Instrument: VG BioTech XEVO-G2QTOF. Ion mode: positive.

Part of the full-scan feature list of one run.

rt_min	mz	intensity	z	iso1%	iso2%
0.74	228.967	8.4e2	-	-	-
0.74	451.903	7.6e2	-	-	-
0.74	468.917	7.0e2	-	-	-
0.74	423.952	4.3e2	-	-	-
0.74	868.859	4.3e2	-	-	-
0.74	83.037	3.8e2	-	-	-
0.74	469.914	6.6e2	-	-	-
0.74	869.846	6.1e2	-	-	-
0.74	614.890	6.0e2	-	-	-
0.74	74.032	4.7e2	-	-	-
0.74	812.855	4.5e2	-	-	-
0.74	272.951	4.0e2	-	-	-
0.74	242.957	3.9e2	-	-	-
0.74	157.014	7.2e2	-	-	-
0.74	726.865	5.0e2	-	-	-
0.74	231.922	3.9e2	-	-	-
0.74	309.974	3.8e2	-	-	-
0.74	94.045	1.1e3	-	-	-
0.74	611.889	9.1e2	-	-	-
0.74	610.899	8.7e2	-	-	-
0.74	66.019	7.8e2	-	-	-
0.74	585.897	7.0e2	-	-	-
0.74	316.952	6.9e2	-	-	-
0.74	240.953	6.4e2	-	-	-
0.74	123.040	4.6e2	-	-	-
0.74	586.895	4.4e2	-	-	-
0.74	454.907	3.9e2	-	-	-
0.74	131.020	3.7e2	-	-	-
0.74	271.946	8.3e2	-	-	-
0.74	453.904	7.7e2	-	-	-
0.74	287.959	7.2e2	-	-	-
0.74	297.942	7.0e2	-	-	-
0.74	868.836	5.6e2	-	-	-
0.74	315.955	5.2e2	-	-	-
0.74	528.891	5.1e2	-	-	-
0.74	983.827	4.1e2	-	-	-
0.74	336.919	4.0e2	-	-	-
0.74	870.347	3.8e2	2	120	-
0.75	314.954	9.6e2	-	-	-
0.75	356.934	8.9e2	-	-	-
0.75	754.868	8.0e2	1	71	56
0.75	298.941	7.9e2	1	31	-
0.75	470.909	7.9e2	-	-	-
0.75	497.903	7.7e2	-	-	-
0.75	644.879	7.2e2	1	37	-
0.75	288.955	6.9e2	-	-	-
0.75	140.961	5.3e2	-	-	-
0.75	263.929	4.8e2	-	-	-
0.75	867.845	4.6e2	-	-	-
0.75	725.868	3.8e2	-	-	-
0.75	582.895	1.0e3	2	36	-
0.75	497.912	1.0e3	-	-	-
0.75	107.001	9.2e2	-	-	-
0.75	288.958	7.8e2	-	-	-
0.75	158.012	6.1e2	-	-	-
0.75	186.960	5.9e2	-	-	-
0.75	696.882	4.8e2	-	-	-
0.75	811.857	3.8e2	2	66	-
0.75	527.903	8.8e2	-	-	-
0.75	106.004	6.9e2	-	-	-
0.75	499.914	6.1e2	-	-	-
0.75	100.024	6.1e2	-	-	-
0.75	528.913	3.9e2	-	-	-
0.75	925.827	3.9e2	-	-	-
0.75	265.016	1.1e3	-	-	-
0.75	185.961	9.4e2	-	-	-
0.75	243.000	7.2e2	-	-	-
0.75	297.946	6.2e2	-	-	-
0.75	414.922	5.4e2	-	-	-
0.75	468.911	7.7e2	-	-	-
0.75	272.943	5.8e2	-	-	-
0.75	614.880	5.7e2	-	-	-
0.75	414.872	4.4e2	-	-	-
0.75	840.846	4.3e2	-	-	-
0.75	856.343	3.8e2	-	-	-
0.76	698.867	6.1e2	1	58	-
0.76	337.971	5.4e2	-	-	-
0.76	643.859	4.7e2	-	-	-
0.76	726.874	4.4e2	-	-	-
0.76	500.905	4.3e2	-	-	-
0.76	83.536	4.1e2	-	-	-
0.76	471.918	3.8e2	-	-	-
0.76	356.929	7.5e2	-	-	-
0.76	74.530	3.8e2	-	-	-
0.76	413.871	8.0e2	-	-	-
0.76	528.902	5.7e2	-	-	-
0.76	66.020	5.7e2	-	-	-
0.76	868.847	3.9e2	2	89	-
0.76	413.863	7.8e2	-	-	-
0.76	263.934	6.0e2	-	-	-
0.76	149.953	4.1e2	-	-	-
0.76	242.912	4.0e2	-	-	-
0.76	70.980	3.6e2	-	-	-
0.76	583.906	6.5e2	-	-	-
0.76	255.940	4.2e2	-	-	-
0.76	297.952	3.6e2	-	-	-
0.76	613.901	4.2e2	-	-	-
0.76	240.919	4.0e2	-	-	-
0.77	583.888	8.0e2	-	-	-
0.77	298.941	5.9e2	-	-	-
0.77	160.995	4.6e2	-	-	-
0.77	299.893	3.8e2	-	-	-
0.77	470.918	3.6e2	-	-	-
0.77	354.927	4.4e2	-	-	-
0.77	468.915	3.6e2	-	-	-
0.77	141.958	5.8e2	-	-	-
0.77	610.896	5.4e2	-	-	-
0.77	497.920	4.6e2	-	-	-
0.77	288.961	4.5e2	-	-	-
0.77	95.060	4.4e2	-	-	-
0.78	352.880	9.8e2	-	-	-
0.78	146.165	8.5e2	-	-	-
0.78	436.845	5.6e2	-	-	-
0.78	329.063	6.1e2	-	-	-
0.78	436.869	5.8e2	-	-	-
0.78	435.849	5.5e2	-	-	-
0.78	217.985	5.0e2	-	-	-
0.79	436.859	3.9e2	-	-	-
0.79	434.845	7.3e2	-	-	-
0.79	406.853	5.0e2	-	-	-
0.79	324.856	3.7e2	-	-	-
0.79	237.906	7.2e2	-	-	-
0.79	686.734	6.2e2	1	25	-
0.79	602.778	5.7e2	1	15	-
0.79	660.718	3.8e2	-	-	-
0.79	574.753	8.5e2	-	-	-
0.79	324.867	6.1e2	-	-	-
0.79	742.673	5.8e2	-	-	-
0.79	826.630	3.6e2	-	-	-
0.80	824.642	5.8e2	-	-	-
0.80	492.790	5.0e2	-	-	-
0.80	908.594	6.7e2	1	24	62
0.80	1162.483	5.1e2	-	-	-
0.80	992.561	3.6e2	1	60	102
0.80	712.665	6.5e2	-	-	-
0.80	1020.528	3.8e2	-	-	-
0.80	978.550	4.0e2	-	-	-
0.80	630.685	5.3e2	-	-	-
0.80	1104.502	4.5e2	-	-	-
0.80	1089.489	7.6e2	-	-	-
0.81	1088.491	3.9e2	-	-	-
0.81	293.851	5.6e2	-	-	-
0.81	1302.413	4.3e2	-	-	-
0.81	1214.431	1.0e3	-	-	-
0.81	881.580	4.1e2	-	-	-
0.81	694.686	4.0e2	-	-	-
0.81	548.728	3.9e2	-	-	-
0.81	459.770	1.0e3	-	-	-
0.81	1342.372	6.6e2	1	90	-
0.81	190.913	3.7e2	-	-	-
0.81	526.759	1.1e3	-	-	-
0.81	1173.451	9.9e2	-	-	-
0.81	1384.326	8.9e2	-	-	-
0.81	1382.356	6.2e2	-	-	-
0.81	963.508	4.1e2	-	-	-
0.82	1004.514	7.1e2	-	-	-
0.82	1006.029	4.0e2	-	-	-
0.82	1123.473	3.7e2	1	83	-
0.82	922.562	1.1e3	1	34	-
0.82	274.875	1.0e3	-	-	-
0.82	1218.417	8.4e2	-	-	-
0.82	1214.413	8.0e2	-	-	-
0.82	442.796	8.0e2	-	-	-
0.82	1258.410	7.7e2	-	-	-
0.82	1426.337	5.6e2	1	92	-
0.82	1088.478	5.2e2	-	-	-
0.82	1298.355	4.4e2	-	-	-
0.82	1215.422	1.1e3	-	-	-
0.82	1046.518	9.7e2	-	-	-
0.82	1298.389	8.6e2	1	93	-
0.82	1302.370	6.7e2	-	-	-
0.82	714.652	6.7e2	-	-	-
0.82	1217.426	6.6e2	-	-	-
0.82	920.560	6.4e2	-	-	-
0.82	1341.361	6.3e2	-	-	-
0.82	528.757	5.7e2	-	-	-
0.82	1173.939	5.3e2	2	175	-
0.82	862.613	4.2e2	-	-	-
0.82	1132.955	4.2e2	1	80	-
0.82	1466.300	4.0e2	1	84	-
0.82	1425.330	3.8e2	-	-	-
0.82	921.560	1.1e3	-	-	-
0.82	1173.432	8.9e2	1	104	105
0.82	1383.338	6.2e2	-	-	-
0.82	461.778	5.4e2	-	-	-
0.82	1090.977	4.6e2	2	206	-
0.82	1172.444	4.5e2	-	-	-
0.82	1426.312	4.5e2	-	-	-
0.82	1092.471	3.8e2	-	-	-
0.82	778.648	3.6e2	-	-	-
0.82	1131.457	1.0e3	-	-	-
0.82	1257.405	9.6e2	-	-	-
0.82	210.883	8.1e2	-	-	-
0.82	1470.310	7.1e2	-	-	-
0.82	630.693	7.1e2	-	-	-
0.82	923.559	6.2e2	-	-	-
0.82	1343.384	5.7e2	-	-	-
0.82	965.520	5.3e2	-	-	-
0.83	1468.320	8.5e2	-	-	-
0.83	882.579	8.4e2	-	-	-
0.83	798.617	6.8e2	-	-	-
0.83	1259.417	6.3e2	-	-	-
0.83	1260.399	4.0e2	1	51	-
0.83	517.817	4.6e2	-	-	-
0.83	1040.502	4.3e2	-	-	-
0.83	251.031	4.0e2	-	-	-
0.83	1088.492	4.0e2	-	-	-
0.83	964.035	4.0e2	-	-	-
0.83	123.928	3.9e2	-	-	-
0.83	545.737	8.5e2	-	-	-
0.83	571.763	5.7e2	-	-	-
0.83	442.790	4.3e2	-	-	-
0.84	487.796	7.0e2	-	-	-
0.84	501.805	5.2e2	-	-	-
0.84	769.698	4.7e2	-	-	-
0.84	573.753	4.0e2	-	-	-
0.84	235.915	6.0e2	-	-	-
0.84	573.762	4.6e2	-	-	-
0.84	489.798	4.3e2	-	-	-
0.84	685.740	4.0e2	-	-	-
0.84	644.800	3.6e2	-	-	-
0.84	642.797	1.0e3	-	-	-
0.84	571.757	7.2e2	-	-	-
0.84	519.808	6.8e2	-	-	-
0.84	235.911	6.4e2	-	-	-
0.84	585.766	5.6e2	-	-	-
0.84	685.727	3.6e2	-	-	-
0.84	558.835	7.8e2	-	-	-
0.84	585.775	7.0e2	-	-	-
0.84	351.885	6.1e2	-	-	-
0.84	474.871	4.1e2	-	-	-
0.84	583.754	7.0e2	-	-	-
0.84	392.914	5.6e2	-	-	-
0.84	532.704	5.3e2	-	-	-
0.84	499.806	4.8e2	-	-	-
0.84	380.059	4.3e2	-	-	-
0.84	534.701	3.7e2	-	-	-
0.84	280.820	7.2e2	-	-	-
0.84	106.086	6.5e2	-	-	-
0.84	324.961	4.2e2	-	-	-
0.85	195.978	9.1e2	-	-	-
0.85	365.986	6.8e2	-	-	-
0.85	345.890	4.9e2	-	-	-
0.85	251.034	4.2e2	-	-	-
0.85	140.071	5.7e2	-	-	-
0.85	297.064	4.1e2	-	-	-
0.85	198.053	9.2e2	-	-	-
0.85	112.895	8.9e2	-	-	-
0.85	158.081	8.9e2	-	-	-
0.85	335.863	7.1e2	-	-	-
0.85	321.846	6.2e2	-	-	-
0.85	337.860	6.1e2	-	-	-
0.85	342.106	6.0e2	-	-	-
0.85	297.076	4.7e2	-	-	-
0.85	114.893	4.6e2	-	-	-
0.85	432.922	3.8e2	-	-	-
0.85	171.016	6.0e2	-	-	-
0.85	309.060	5.2e2	-	-	-
0.85	263.926	3.8e2	-	-	-
0.86	212.851	1.1e3	-	-	-
0.86	105.110	8.8e2	-	-	-
0.86	410.985	8.0e2	-	-	-
0.86	116.034	1.0e3	-	-	-
0.86	88.040	8.1e2	-	-	-
0.86	133.060	7.0e2	-	-	-
0.86	125.059	6.4e2	-	-	-
0.86	225.969	4.4e2	-	-	-
0.86	74.024	4.1e2	-	-	-
0.86	203.050	3.6e2	-	-	-
0.86	187.030	4.3e2	-	-	-
0.86	101.070	4.4e2	-	-	-
0.87	286.139	5.9e2	-	-	-
0.87	397.857	4.4e2	-	-	-
0.87	214.842	4.2e2	-	-	-
0.87	81.034	7.2e2	-	-	-
0.87	383.085	7.1e2	-	-	-
0.87	336.947	6.7e2	-	-	-
0.87	134.082	5.4e2	-	-	-
0.87	181.070	1.1e3	1	14	-
0.87	174.885	5.5e2	-	-	-
0.87	348.776	3.9e2	-	-	-
0.87	490.184	3.9e2	-	-	-
0.88	394.984	5.1e2	-	-	-
0.88	399.145	3.8e2	-	-	-
0.88	163.060	7.8e2	-	-	-
0.88	134.079	7.1e2	-	-	-
0.88	336.951	4.3e2	-	-	-
0.88	357.249	4.0e2	-	-	-
0.88	159.075	4.8e2	-	-	-
0.88	212.852	4.1e2	-	-	-
0.89	116.070	5.7e2	-	-	-
0.89	394.975	4.2e2	-	-	-
0.89	184.063	4.1e2	-	-	-
0.89	203.054	3.8e2	-	-	-
0.89	174.899	7.1e2	-	-	-
0.89	174.888	9.9e2	-	-	-
0.89	335.072	8.5e2	-	-	-
0.89	69.033	4.7e2	-	-	-
0.89	357.254	4.1e2	-	-	-
0.89	273.146	3.9e2	-	-	-
0.89	256.128	3.7e2	-	-	-
0.89	357.022	7.8e2	-	-	-
0.89	175.059	5.7e2	-	-	-
0.89	143.082	4.9e2	-	-	-
0.89	543.129	3.7e2	-	-	-
0.90	490.179	5.6e2	-	-	-
0.90	220.029	5.4e2	-	-	-
0.90	204.088	4.0e2	-	-	-
0.90	174.896	5.3e2	-	-	-
0.90	298.992	8.5e2	-	-	-
0.90	285.014	7.9e2	-	-	-
0.90	100.078	4.7e2	-	-	-
0.90	212.846	3.9e2	-	-	-
0.90	139.059	8.3e2	-	-	-
0.91	456.127	6.3e2	-	-	-
0.91	220.032	3.6e2	-	-	-
0.91	233.981	4.5e2	-	-	-
0.91	324.020	4.1e2	-	-	-
0.91	564.227	3.9e2	-	-	-
0.91	332.962	3.6e2	-	-	-
0.91	173.021	6.6e2	-	-	-
0.91	324.013	6.4e2	-	-	-
0.91	131.053	5.9e2	-	-	-
0.91	174.885	5.2e2	-	-	-
0.91	225.015	5.1e2	-	-	-
0.91	84.045	5.0e2	-	-	-
0.92	175.064	4.3e2	-	-	-
0.92	353.085	9.8e2	-	-	-
0.92	323.069	5.0e2	-	-	-
0.92	120.081	4.4e2	-	-	-
0.92	205.084	4.1e2	-	-	-
0.92	158.961	4.0e2	-	-	-
0.92	255.108	4.7e2	-	-	-
0.92	591.995	6.4e2	-	-	-
0.92	243.027	5.5e2	-	-	-
0.93	166.086	8.7e2	-	-	-
0.93	323.074	6.4e2	-	-	-
0.93	429.937	7.3e2	-	-	-
0.93	462.185	4.2e2	-	-	-
0.93	433.016	3.8e2	-	-	-
0.93	174.040	7.1e2	-	-	-
0.93	494.023	6.2e2	-	-	-
0.93	477.165	3.6e2	-	-	-
0.93	836.134	7.7e2	-	-	-
0.93	280.053	4.2e2	-	-	-
0.94	836.120	1.0e3	-	-	-
0.94	143.034	5.6e2	-	-	-
0.94	175.060	4.8e2	-	-	-
0.94	494.010	7.7e2	-	-	-
0.94	95.049	6.8e2	-	-	-
0.94	186.075	5.5e2	-	-	-
0.94	591.990	5.3e2	-	-	-
0.94	448.169	7.9e2	-	-	-
0.94	545.135	6.1e2	-	-	-
0.94	458.189	5.1e2	-	-	-
0.94	652.232	4.2e2	-	-	-
0.94	365.113	4.0e2	-	-	-
0.94	228.051	1.0e3	-	-	-
0.94	739.162	9.9e2	-	-	-
0.94	256.083	9.5e2	-	-	-
0.94	482.105	8.0e2	-	-	-
0.94	190.107	4.6e2	-	-	-
0.94	271.085	6.8e2	-	-	-
0.94	505.176	5.7e2	-	-	-
0.94	705.182	5.6e2	-	-	-
0.94	129.022	5.4e2	-	-	-
0.95	414.046	8.2e2	1	32	-
0.95	523.199	5.4e2	-	-	-
0.95	883.253	4.0e2	2	86	-
0.95	516.198	3.6e2	-	-	-
0.95	129.018	8.6e2	-	-	-
0.95	348.072	4.6e2	-	-	-
0.95	603.153	4.5e2	-	-	-
0.95	523.181	4.3e2	-	-	-
0.95	932.252	3.7e2	1	58	-
0.95	206.103	3.6e2	-	-	-
0.95	83.050	3.6e2	-	-	-
0.95	187.109	7.4e2	-	-	-
0.95	523.189	7.3e2	1	39	-
0.95	175.108	5.2e2	-	-	-
0.95	199.062	4.7e2	-	-	-
0.95	657.069	4.7e2	-	-	-
0.95	685.241	4.3e2	-	-	-
0.95	370.589	4.1e2	-	-	-
0.95	117.054	3.9e2	-	-	-
0.95	775.151	3.8e2	-	-	-
0.95	219.029	3.7e2	-	-	-
0.95	229.157	1.1e3	-	-	-
0.95	361.136	6.8e2	-	-	-
0.95	262.040	6.5e2	-	-	-
0.95	433.022	6.1e2	-	-	-
0.95	558.079	6.0e2	-	-	-
0.95	558.101	5.5e2	-	-	-
0.95	219.099	5.1e2	-	-	-
0.95	686.253	4.5e2	1	41	-
0.95	245.113	3.9e2	-	-	-
0.95	113.024	4.8e2	-	-	-
0.95	332.142	4.2e2	-	-	-
0.95	199.154	4.0e2	-	-	-
0.95	276.999	4.0e2	-	-	-
